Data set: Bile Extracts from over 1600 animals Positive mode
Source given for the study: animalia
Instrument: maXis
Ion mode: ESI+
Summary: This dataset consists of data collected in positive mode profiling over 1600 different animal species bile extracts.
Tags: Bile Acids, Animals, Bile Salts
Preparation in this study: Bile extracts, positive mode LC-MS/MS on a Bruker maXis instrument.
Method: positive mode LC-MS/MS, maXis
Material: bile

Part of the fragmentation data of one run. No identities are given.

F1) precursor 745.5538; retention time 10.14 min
mz: [95.085, 123.102, 169.047, 197.079, 283.084, 375.154, 375.182, 375.215, 376.217, 380.206, 461.303, 463.301, 465.289, 489.323, 490.336, 492.335, 577.501, 577.555, 599.503, 742.563, 743.565, 745.564]
rel_int: [92, 43, 294, 48, 45, 75, 113, 304, 68, 55, 55, 213, 57, 131, 56, 48, 74, 79, 47, 113, 454, 999]

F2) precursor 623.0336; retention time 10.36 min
mz: [95.081, 137.137, 149.131, 267.946, 311.891, 311.955, 339.237, 339.290, 373.976, 393.970, 413.976, 415.959, 477.995, 539.935, 539.997, 558.028, 603.541, 621.509, 623.034]
rel_int: [205, 231, 279, 179, 233, 205, 205, 423, 187, 359, 236, 200, 328, 277, 999, 248, 172, 187, 579]

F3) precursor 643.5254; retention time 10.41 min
mz: [252.263, 264.268, 266.245, 339.294, 643.523]
rel_int: [56, 73, 64, 161, 999]

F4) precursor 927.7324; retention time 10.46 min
mz: [351.179, 351.225, 352.173, 352.217, 353.230, 534.395, 573.410, 577.508, 585.459, 587.444, 643.457, 645.468, 646.487, 669.470, 671.455, 673.491, 923.654, 923.702, 924.612, 924.717, 925.714, 927.735]
rel_int: [54, 53, 57, 52, 192, 55, 58, 58, 47, 46, 71, 69, 58, 51, 52, 62, 70, 79, 62, 121, 630, 999]

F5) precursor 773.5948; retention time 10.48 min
mz: [111.122, 163.073, 175.098, 176.107, 177.107, 195.094, 196.097, 197.077, 225.100, 236.100, 489.321, 491.328, 503.343, 517.277, 517.353, 518.356, 769.567, 770.561, 770.590, 770.641, 771.574, 773.586]
rel_int: [56, 56, 59, 83, 57, 65, 59, 247, 107, 58, 104, 89, 58, 82, 227, 76, 64, 111, 134, 74, 410, 999]

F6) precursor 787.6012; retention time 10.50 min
mz: [183.064, 209.077, 211.095, 223.136, 313.261, 502.351, 503.340, 504.359, 505.294, 505.350, 506.346, 529.349, 531.374, 532.386, 533.348, 577.529, 599.499, 783.598, 784.670, 785.515, 785.588, 787.604]
rel_int: [103, 165, 239, 85, 85, 83, 83, 65, 99, 185, 96, 89, 149, 67, 83, 64, 71, 93, 62, 153, 440, 999]

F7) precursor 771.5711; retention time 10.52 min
mz: [115.042, 121.112, 168.065, 176.113, 183.107, 197.078, 265.256, 467.325, 489.319, 490.322, 517.341, 518.338, 519.349, 575.478, 597.474, 603.535, 604.553, 729.501, 767.582, 768.561, 769.459, 769.581]
rel_int: [96, 97, 104, 109, 91, 999, 87, 92, 257, 117, 338, 258, 108, 168, 228, 89, 101, 101, 98, 125, 95, 372]

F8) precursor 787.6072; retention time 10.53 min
mz: [123.084, 125.099, 182.084, 190.124, 211.096, 227.101, 239.114, 505.343, 506.340, 520.391, 531.307, 531.376, 532.388, 577.467, 577.503, 600.502, 784.439, 784.600, 784.659, 785.487, 785.578, 787.604]
rel_int: [46, 48, 87, 81, 89, 47, 76, 61, 86, 44, 50, 59, 82, 90, 93, 87, 51, 70, 58, 55, 351, 999]

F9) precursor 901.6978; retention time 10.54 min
mz: [135.088, 321.161, 325.200, 351.213, 353.225, 353.252, 491.377, 577.491, 643.420, 643.466, 645.445, 646.450, 647.477, 836.649, 881.736, 897.680, 897.728, 898.713, 899.432, 899.581, 899.692, 899.776]
rel_int: [171, 116, 135, 270, 132, 171, 123, 132, 215, 140, 130, 189, 193, 134, 132, 280, 143, 275, 193, 339, 999, 278]

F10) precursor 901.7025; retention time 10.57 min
mz: [203.106, 307.181, 309.216, 321.116, 325.206, 332.272, 345.337, 351.209, 353.192, 353.223, 479.404, 620.463, 643.415, 645.472, 646.482, 647.493, 897.673, 898.533, 898.625, 898.712, 899.666, 901.701]
rel_int: [57, 87, 72, 91, 71, 54, 80, 93, 75, 136, 59, 105, 63, 128, 126, 68, 66, 56, 106, 212, 481, 999]

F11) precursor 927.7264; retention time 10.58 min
mz: [321.174, 325.209, 339.283, 351.208, 353.227, 533.390, 573.428, 630.518, 643.457, 645.470, 646.471, 648.486, 649.421, 671.462, 672.453, 673.504, 675.517, 923.682, 924.642, 924.720, 925.699, 927.727]
rel_int: [48, 45, 55, 50, 147, 44, 62, 44, 62, 106, 47, 48, 58, 84, 71, 90, 46, 75, 90, 104, 415, 999]

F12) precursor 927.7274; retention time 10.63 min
mz: [313.276, 333.194, 351.213, 353.234, 643.443, 645.454, 646.473, 647.489, 669.466, 671.417, 671.480, 672.491, 673.500, 674.498, 923.685, 923.721, 924.633, 924.700, 925.500, 925.679, 925.708, 927.729]
rel_int: [49, 48, 67, 72, 53, 135, 62, 52, 52, 40, 44, 53, 112, 49, 40, 47, 50, 61, 46, 256, 284, 999]

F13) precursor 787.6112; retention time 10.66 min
mz: [107.085, 189.111, 209.102, 210.108, 211.092, 212.088, 227.134, 503.335, 504.343, 505.349, 506.348, 510.384, 531.370, 532.324, 532.367, 577.517, 578.534, 599.488, 784.600, 785.486, 785.593, 787.607]
rel_int: [41, 39, 34, 43, 357, 47, 43, 91, 54, 108, 73, 39, 228, 34, 50, 62, 36, 62, 39, 58, 544, 999]

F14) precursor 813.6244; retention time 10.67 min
mz: [189.105, 194.084, 211.094, 212.091, 235.096, 249.115, 265.114, 509.387, 510.389, 528.314, 531.367, 532.364, 603.509, 603.549, 604.535, 625.480, 625.514, 626.526, 809.578, 810.605, 811.590, 813.626]
rel_int: [42, 36, 257, 37, 65, 33, 31, 39, 50, 32, 342, 75, 47, 40, 54, 35, 54, 40, 34, 44, 113, 999]

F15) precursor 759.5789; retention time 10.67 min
mz: [115.044, 182.078, 183.065, 185.083, 209.113, 210.111, 211.098, 311.265, 391.196, 393.233, 475.295, 477.336, 481.376, 503.340, 504.368, 505.345, 605.550, 755.612, 757.459, 757.539, 757.597, 759.576]
rel_int: [59, 88, 164, 63, 79, 81, 366, 76, 120, 89, 97, 103, 93, 120, 60, 72, 62, 73, 97, 123, 303, 999]

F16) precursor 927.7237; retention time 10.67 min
mz: [287.140, 349.166, 349.204, 351.218, 352.217, 353.228, 572.414, 579.512, 617.480, 645.444, 645.485, 646.458, 647.475, 671.493, 672.490, 673.485, 923.636, 923.713, 924.678, 925.584, 925.695, 927.731]
rel_int: [39, 44, 43, 140, 44, 119, 37, 42, 45, 52, 73, 38, 39, 85, 54, 88, 39, 58, 127, 49, 301, 999]

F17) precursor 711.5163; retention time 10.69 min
mz: [329.249, 339.294, 347.277, 361.271, 369.349, 643.454, 643.526, 644.436, 644.533, 645.468, 645.541, 646.555]
rel_int: [51, 69, 84, 49, 41, 220, 999, 53, 492, 42, 245, 82]

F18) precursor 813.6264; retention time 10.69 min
mz: [189.107, 211.096, 235.099, 237.098, 239.080, 239.140, 264.222, 265.247, 509.384, 530.367, 531.279, 531.364, 532.341, 532.381, 533.346, 603.535, 643.520, 745.508, 810.578, 810.655, 811.585, 813.625]
rel_int: [87, 232, 73, 59, 59, 89, 84, 80, 110, 54, 68, 314, 84, 86, 82, 92, 81, 60, 79, 65, 290, 999]

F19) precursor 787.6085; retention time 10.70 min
mz: [135.120, 183.058, 210.087, 210.115, 211.095, 212.096, 267.159, 481.355, 503.334, 504.365, 505.341, 507.358, 509.367, 531.363, 577.520, 599.524, 783.606, 784.558, 784.616, 785.468, 785.590, 787.610]
rel_int: [42, 48, 40, 173, 228, 63, 49, 42, 119, 50, 85, 38, 38, 120, 47, 55, 67, 64, 111, 73, 487, 999]

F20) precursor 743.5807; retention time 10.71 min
mz: [95.083, 96.092, 109.102, 147.122, 167.044, 167.066, 177.068, 177.102, 237.212, 373.214, 375.216, 377.221, 378.235, 461.325, 487.342, 488.344, 577.510, 600.512, 740.558, 741.498, 741.566, 743.576]
rel_int: [118, 82, 76, 137, 81, 309, 74, 78, 83, 70, 325, 348, 93, 157, 235, 82, 105, 139, 78, 77, 237, 999]

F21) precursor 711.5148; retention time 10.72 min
mz: [136.138, 346.166, 347.191, 643.528, 644.529, 645.555]
rel_int: [43, 42, 54, 999, 459, 172]

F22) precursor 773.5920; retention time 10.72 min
mz: [96.070, 111.076, 167.048, 168.072, 169.049, 176.111, 196.090, 401.224, 403.243, 488.336, 489.284, 489.328, 491.333, 492.300, 603.541, 605.539, 625.525, 769.590, 770.585, 771.466, 771.584, 773.584]
rel_int: [56, 59, 79, 72, 57, 75, 103, 66, 172, 59, 87, 151, 100, 68, 73, 135, 73, 93, 145, 80, 346, 999]

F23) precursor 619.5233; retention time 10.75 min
mz: [265.277, 313.273, 339.294, 455.880, 476.016, 476.957, 477.971, 539.982, 540.010, 558.018, 598.527, 617.497, 619.523]
rel_int: [126, 104, 146, 103, 130, 108, 129, 261, 249, 230, 98, 489, 999]

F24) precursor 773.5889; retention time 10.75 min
mz: [119.096, 168.059, 169.049, 176.070, 195.128, 196.092, 197.086, 225.089, 225.110, 467.376, 489.271, 489.312, 491.338, 516.365, 517.323, 519.360, 732.553, 769.618, 770.491, 770.614, 771.614, 773.590]
rel_int: [67, 75, 73, 65, 65, 93, 62, 108, 211, 66, 85, 127, 84, 65, 114, 148, 72, 108, 79, 134, 495, 999]

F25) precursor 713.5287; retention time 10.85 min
mz: [163.096, 256.183, 327.242, 346.189, 347.179, 348.193, 643.535, 645.544, 646.471, 646.549, 647.502, 647.549, 648.550, 696.605]
rel_int: [43, 45, 48, 57, 185, 53, 127, 999, 89, 370, 53, 175, 48, 46]

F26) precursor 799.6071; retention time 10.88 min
mz: [143.054, 161.083, 183.050, 211.098, 225.110, 253.148, 263.118, 495.324, 517.296, 517.336, 519.362, 520.365, 523.309, 523.401, 541.359, 543.390, 545.360, 575.484, 795.617, 796.594, 797.547, 797.675]
rel_int: [115, 115, 123, 139, 999, 127, 147, 136, 115, 295, 151, 126, 129, 126, 138, 326, 274, 115, 239, 178, 278, 138]

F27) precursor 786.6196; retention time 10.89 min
mz: [170.119, 181.083, 182.080, 183.064, 199.096, 210.113, 211.086, 211.107, 237.112, 265.252, 501.358, 502.335, 502.369, 503.336, 504.354, 505.353, 508.383, 530.381, 531.387, 783.605, 784.596, 786.623]
rel_int: [88, 276, 205, 82, 82, 438, 90, 130, 101, 123, 165, 113, 134, 212, 79, 176, 104, 253, 272, 366, 292, 999]

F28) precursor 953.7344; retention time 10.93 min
mz: [137.048, 349.195, 351.217, 352.228, 375.174, 378.191, 421.190, 573.383, 669.471, 671.397, 671.445, 671.498, 672.465, 673.496, 697.496, 699.509, 949.655, 949.789, 950.708, 951.610, 951.716, 953.743]
rel_int: [140, 122, 147, 65, 74, 80, 68, 91, 86, 118, 106, 130, 96, 267, 70, 85, 121, 96, 257, 82, 619, 999]

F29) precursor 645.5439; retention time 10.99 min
mz: [117.068, 135.119, 339.296, 341.305, 363.282, 364.293, 645.537]
rel_int: [60, 54, 116, 121, 53, 66, 999]

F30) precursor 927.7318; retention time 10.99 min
mz: [295.230, 307.181, 325.193, 347.980, 351.223, 353.197, 353.223, 375.200, 589.444, 645.481, 647.471, 672.479, 673.499, 923.714, 924.583, 924.701, 925.566, 925.709, 927.725]
rel_int: [76, 107, 129, 74, 127, 109, 253, 99, 106, 217, 136, 95, 299, 150, 74, 299, 103, 626, 999]
